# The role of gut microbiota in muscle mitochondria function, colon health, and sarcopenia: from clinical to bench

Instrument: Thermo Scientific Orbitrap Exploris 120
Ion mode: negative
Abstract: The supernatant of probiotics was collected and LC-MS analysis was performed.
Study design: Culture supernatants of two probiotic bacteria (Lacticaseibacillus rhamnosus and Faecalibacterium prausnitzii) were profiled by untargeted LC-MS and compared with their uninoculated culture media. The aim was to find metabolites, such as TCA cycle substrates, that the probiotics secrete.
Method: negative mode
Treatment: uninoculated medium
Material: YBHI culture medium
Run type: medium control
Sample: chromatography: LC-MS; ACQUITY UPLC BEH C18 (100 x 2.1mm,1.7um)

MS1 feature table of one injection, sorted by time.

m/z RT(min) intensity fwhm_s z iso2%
569.2 3.84 1.3e6 3 - -
376.1 3.84 1.2e6 3 - -
515.2 3.84 9.5e5 3 - -
479.2 3.84 7.6e5 3 - -
549.2 3.84 6.7e5 3 - -
856.4 3.84 6.1e5 3 1 -
856.9 3.84 6.0e5 3 - -
213.1 3.84 5.6e5 3 - -
280.1 3.84 4.0e5 5 - -
852.3 3.84 2.6e5 3 - -
308.1 3.84 2.1e5 3 - -
462.1 3.84 2.0e5 2 - -
651.3 3.84 1.9e5 3 - -
329.1 3.85 2.9e6 4 1 -
314.1 3.85 2.9e6 3 - -
303.1 3.85 2.1e6 3 - -
148.0 3.85 1.3e6 7 - -
152.1 3.85 1.1e6 5 - -
510.1 3.85 9.9e5 4 - -
634.8 3.85 6.7e5 3 - -
605.2 3.85 5.9e5 3 1 26
368.1 3.85 5.3e5 5 - -
266.1 3.85 4.6e5 4 - -
278.1 3.85 4.0e5 5 - -
349.1 3.85 3.1e5 5 - -
383.1 3.85 2.7e5 3 - -
288.1 3.86 2.6e6 6 - -
315.1 3.86 2.5e6 3 - -
204.1 3.86 2.5e6 3 1 -
186.0 3.86 1.4e6 3 - -
393.2 3.86 1.4e6 4 - -
168.0 3.86 1.3e6 3 - -
313.6 3.86 1.2e6 4 - -
362.1 3.86 1.2e6 3 - -
264.1 3.86 1.1e6 3 - -
418.1 3.86 1.1e6 3 - -
429.2 3.86 1.0e6 5 - -
502.2 3.86 8.9e5 2 - -
321.1 3.86 6.3e5 3 - -
286.1 3.86 6.3e5 3 - -
